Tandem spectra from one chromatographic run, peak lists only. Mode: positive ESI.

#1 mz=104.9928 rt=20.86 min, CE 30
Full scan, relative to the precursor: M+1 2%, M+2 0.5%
(61.085 100) (60.081 75) (79.055 68) (56.947 65)

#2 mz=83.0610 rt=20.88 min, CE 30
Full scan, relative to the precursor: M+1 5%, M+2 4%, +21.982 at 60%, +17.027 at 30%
(83.061 100) (56.050 6) (55.055 1)

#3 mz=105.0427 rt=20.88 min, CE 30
(61.085 100) (61.088 37) (79.055 37) (60.081 30)

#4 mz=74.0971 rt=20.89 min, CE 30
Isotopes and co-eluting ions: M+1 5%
(74.097 100) (56.050 17) (57.034 9) (57.046 5)

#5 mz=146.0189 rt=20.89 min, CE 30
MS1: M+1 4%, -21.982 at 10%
(57.034 100) (86.061 90) (128.071 64) (87.045 54) (105.847 52) (116.055 52) (69.902 50)

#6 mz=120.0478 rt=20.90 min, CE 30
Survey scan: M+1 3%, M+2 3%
(120.048 100) (96.012 32) (102.037 5) (96.996 4) (100.022 2) (78.001 2) (78.985 1)

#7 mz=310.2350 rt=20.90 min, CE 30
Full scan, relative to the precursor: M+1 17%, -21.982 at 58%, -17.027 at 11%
(310.235 100) (139.915 38) (136.062 9) (104.992 4) (123.941 4) (107.967 3) (226.015 3) (227.972 2)

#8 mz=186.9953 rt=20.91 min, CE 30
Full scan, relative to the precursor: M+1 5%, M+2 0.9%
(104.993 100)

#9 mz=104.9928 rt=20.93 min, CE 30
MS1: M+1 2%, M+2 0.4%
(60.082 100) (61.085 85) (102.906 56) (68.925 46)

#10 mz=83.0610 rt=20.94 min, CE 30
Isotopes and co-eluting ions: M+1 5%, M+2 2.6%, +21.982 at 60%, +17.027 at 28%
(83.061 100) (56.050 6) (55.055 1)

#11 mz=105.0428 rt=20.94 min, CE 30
(61.085 100) (103.054 45) (78.883 43) (81.927 36)

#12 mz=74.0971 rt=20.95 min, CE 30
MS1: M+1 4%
(74.097 100) (56.050 16) (57.034 8) (57.045 3)

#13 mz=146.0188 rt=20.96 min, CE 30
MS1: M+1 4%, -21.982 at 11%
(57.034 100) (87.045 41) (121.132 39) (102.080 30)

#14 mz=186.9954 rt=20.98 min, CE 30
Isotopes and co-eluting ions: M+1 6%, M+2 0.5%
(104.993 100) (88.022 1)

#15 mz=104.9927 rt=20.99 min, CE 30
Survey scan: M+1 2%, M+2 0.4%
(55.995 100) (97.863 96) (61.085 95) (65.025 84)

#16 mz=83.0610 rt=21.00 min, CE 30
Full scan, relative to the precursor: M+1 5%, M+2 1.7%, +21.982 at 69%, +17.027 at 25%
(83.061 100) (56.050 5) (55.055 1)

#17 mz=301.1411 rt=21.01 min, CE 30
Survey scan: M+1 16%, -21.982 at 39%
(301.141 100) (136.940 33) (283.282 20) (89.986 6) (158.202 6)

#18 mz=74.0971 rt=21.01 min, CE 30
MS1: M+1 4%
(74.097 100) (56.050 15) (57.034 8) (57.045 3) (70.066 1)

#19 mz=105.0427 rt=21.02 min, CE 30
(79.055 100) (86.059 92) (60.081 89) (57.982 80) (69.928 77)

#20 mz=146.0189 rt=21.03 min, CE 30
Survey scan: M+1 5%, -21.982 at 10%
(57.034 100) (121.124 50) (128.071 50) (113.850 41) (57.974 41) (86.060 39) (65.012 37)

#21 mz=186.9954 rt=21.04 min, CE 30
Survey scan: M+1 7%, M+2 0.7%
(104.993 100)

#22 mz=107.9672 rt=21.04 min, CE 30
(81.045 100) (80.050 65) (50.038 24)

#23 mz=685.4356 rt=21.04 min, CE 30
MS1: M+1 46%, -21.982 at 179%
(685.436 100)

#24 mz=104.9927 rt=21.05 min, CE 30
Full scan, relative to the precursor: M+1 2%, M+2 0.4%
(61.085 100) (60.082 81) (78.900 75)

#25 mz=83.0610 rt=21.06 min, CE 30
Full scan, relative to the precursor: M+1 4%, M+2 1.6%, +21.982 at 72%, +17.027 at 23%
(83.061 100) (56.050 5)

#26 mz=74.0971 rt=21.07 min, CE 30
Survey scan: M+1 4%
(74.097 100) (56.050 14) (57.034 8) (57.045 3)

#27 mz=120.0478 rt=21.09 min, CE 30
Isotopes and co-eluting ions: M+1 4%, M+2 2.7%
(120.048 100) (96.012 31) (96.996 4) (102.037 4) (78.001 2) (100.022 2) (110.060 1) (92.050 1) (78.985 1)

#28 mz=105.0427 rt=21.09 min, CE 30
(99.030 100) (103.081 99)

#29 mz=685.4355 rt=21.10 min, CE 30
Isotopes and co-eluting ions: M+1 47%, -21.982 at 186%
(685.436 100)

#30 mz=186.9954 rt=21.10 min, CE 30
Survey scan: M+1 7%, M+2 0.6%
(104.993 100) (88.022 1)

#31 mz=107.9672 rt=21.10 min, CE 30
(81.045 100) (80.050 68) (107.967 56) (79.897 32) (53.039 28)

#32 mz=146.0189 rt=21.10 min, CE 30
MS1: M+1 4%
(57.034 100) (126.909 31) (93.007 26) (67.015 26) (121.113 25) (109.081 24)

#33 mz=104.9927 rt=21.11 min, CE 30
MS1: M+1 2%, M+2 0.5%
(79.055 100) (76.895 84)

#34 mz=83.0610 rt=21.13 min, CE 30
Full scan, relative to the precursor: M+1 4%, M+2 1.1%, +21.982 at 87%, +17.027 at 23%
(83.061 100) (56.050 5) (55.055 1)

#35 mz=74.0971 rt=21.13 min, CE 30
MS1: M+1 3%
(74.097 100) (56.050 15) (57.034 8) (57.045 3)

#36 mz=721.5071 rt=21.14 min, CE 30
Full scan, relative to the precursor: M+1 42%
(59.061 100) (564.332 3) (508.271 3) (507.264 1) (300.088 1)

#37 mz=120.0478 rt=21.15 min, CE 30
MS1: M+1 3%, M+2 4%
(120.048 100) (96.012 33) (102.037 4) (96.996 4) (100.022 2) (78.001 2) (110.060 1) (92.050 1) (78.985 1) (95.050 1) (102.092 1) (118.032 1)

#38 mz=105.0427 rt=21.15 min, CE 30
(69.034 100) (71.995 89) (50.003 89) (65.043 85) (66.987 81) (58.066 78)

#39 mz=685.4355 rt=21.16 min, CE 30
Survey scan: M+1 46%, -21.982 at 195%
(685.436 100) (670.413 1)

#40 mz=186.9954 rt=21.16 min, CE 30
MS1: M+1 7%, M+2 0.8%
(104.993 100)

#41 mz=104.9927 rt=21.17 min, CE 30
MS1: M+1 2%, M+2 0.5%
(63.252 100) (96.648 100) (56.366 98) (67.748 91)

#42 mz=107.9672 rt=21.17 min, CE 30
(81.045 100) (80.050 41)

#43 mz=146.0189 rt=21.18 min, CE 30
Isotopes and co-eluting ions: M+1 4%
(57.034 100) (78.009 49)

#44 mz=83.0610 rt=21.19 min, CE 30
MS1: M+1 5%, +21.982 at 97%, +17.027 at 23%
(83.061 100) (56.050 5) (55.055 1)

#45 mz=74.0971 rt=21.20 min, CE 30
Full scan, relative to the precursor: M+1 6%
(74.097 100) (56.050 16) (57.034 7) (57.045 3) (70.066 1)

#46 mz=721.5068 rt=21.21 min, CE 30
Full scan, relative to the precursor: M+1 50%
(59.061 100) (508.270 5) (564.333 3) (507.266 2) (563.333 1)

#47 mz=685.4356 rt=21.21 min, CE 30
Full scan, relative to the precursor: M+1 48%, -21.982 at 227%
(685.436 100) (670.411 1)

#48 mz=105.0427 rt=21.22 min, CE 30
(53.897 100) (55.078 100) (75.051 93) (69.992 83)

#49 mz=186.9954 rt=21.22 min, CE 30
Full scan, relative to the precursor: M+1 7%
(104.993 100)

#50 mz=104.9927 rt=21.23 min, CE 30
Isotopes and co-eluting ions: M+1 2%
(64.042 100) (67.710 93) (61.301 92) (80.672 83) (73.618 78)

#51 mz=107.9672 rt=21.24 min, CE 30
(81.045 100) (80.050 77) (85.894 45) (99.946 42)

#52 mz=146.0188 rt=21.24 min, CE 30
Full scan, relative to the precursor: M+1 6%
(57.034 100) (56.050 39) (111.045 36) (128.071 33) (56.976 33)

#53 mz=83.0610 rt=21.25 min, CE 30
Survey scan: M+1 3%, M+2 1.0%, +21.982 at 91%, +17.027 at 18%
(83.061 100) (56.050 5)

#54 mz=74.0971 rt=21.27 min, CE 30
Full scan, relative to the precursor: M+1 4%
(74.097 100) (56.050 19) (57.034 9) (57.045 5) (70.066 1)

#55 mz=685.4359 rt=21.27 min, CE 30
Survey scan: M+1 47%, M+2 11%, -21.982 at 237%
(685.436 100)

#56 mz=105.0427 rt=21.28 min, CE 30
(100.907 100) (62.087 96) (67.025 91)

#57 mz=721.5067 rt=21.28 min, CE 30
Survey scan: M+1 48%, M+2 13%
(59.061 100) (508.270 4) (564.332 2) (507.267 1)

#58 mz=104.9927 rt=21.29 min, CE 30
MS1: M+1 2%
(93.995 100) (95.990 94) (81.961 85)

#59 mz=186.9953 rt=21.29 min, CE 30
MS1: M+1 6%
(104.993 100) (88.022 1)

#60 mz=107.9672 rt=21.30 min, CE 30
(81.045 100) (80.050 94) (93.058 54) (85.950 41) (53.039 39)

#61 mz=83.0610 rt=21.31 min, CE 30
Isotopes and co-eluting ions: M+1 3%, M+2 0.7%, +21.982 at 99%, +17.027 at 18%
(83.061 100) (56.050 5)

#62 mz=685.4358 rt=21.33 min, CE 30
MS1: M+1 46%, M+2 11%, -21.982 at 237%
(685.436 100) (670.412 1)

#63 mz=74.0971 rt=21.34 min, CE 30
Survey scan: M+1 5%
(74.097 100) (56.050 19) (57.034 10) (57.045 5) (70.066 1)

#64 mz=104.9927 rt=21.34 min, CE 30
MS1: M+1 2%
(78.996 100) (93.080 93)

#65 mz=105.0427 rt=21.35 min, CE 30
(88.373 100) (54.521 88) (69.431 88) (56.824 83) (98.140 82) (65.010 81) (78.585 73)

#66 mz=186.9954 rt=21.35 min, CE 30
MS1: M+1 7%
(104.993 100)

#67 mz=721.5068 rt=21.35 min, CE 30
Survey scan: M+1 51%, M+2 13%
(59.061 100) (508.270 2) (564.334 2) (507.269 1)

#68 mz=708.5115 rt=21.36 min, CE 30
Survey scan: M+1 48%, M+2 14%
(495.266 100) (551.329 41) (439.203 19) (607.391 8) (383.140 2) (57.071 1)

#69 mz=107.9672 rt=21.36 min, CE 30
(81.045 100)

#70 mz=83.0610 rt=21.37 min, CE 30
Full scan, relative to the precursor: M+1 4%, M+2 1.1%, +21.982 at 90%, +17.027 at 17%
(83.061 100) (56.050 5)

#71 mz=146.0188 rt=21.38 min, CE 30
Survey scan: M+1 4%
(57.034 100) (98.128 62)

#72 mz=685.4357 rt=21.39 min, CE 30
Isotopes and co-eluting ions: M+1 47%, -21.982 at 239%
(685.436 100) (670.413 1)

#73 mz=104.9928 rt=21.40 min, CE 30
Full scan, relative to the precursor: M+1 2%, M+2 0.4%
(100.919 100) (103.014 100)

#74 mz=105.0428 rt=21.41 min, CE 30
(79.055 100) (97.125 68) (55.069 67)

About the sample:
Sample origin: Mus musculus
MS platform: Thermo Q Exactive HF-X Orbitrap
This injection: genotype: wild type; extract: acetonitrile/methanol/water 4/4/2; material: Liver; method: HILIC positive mode; treatment: fed (control)
Project: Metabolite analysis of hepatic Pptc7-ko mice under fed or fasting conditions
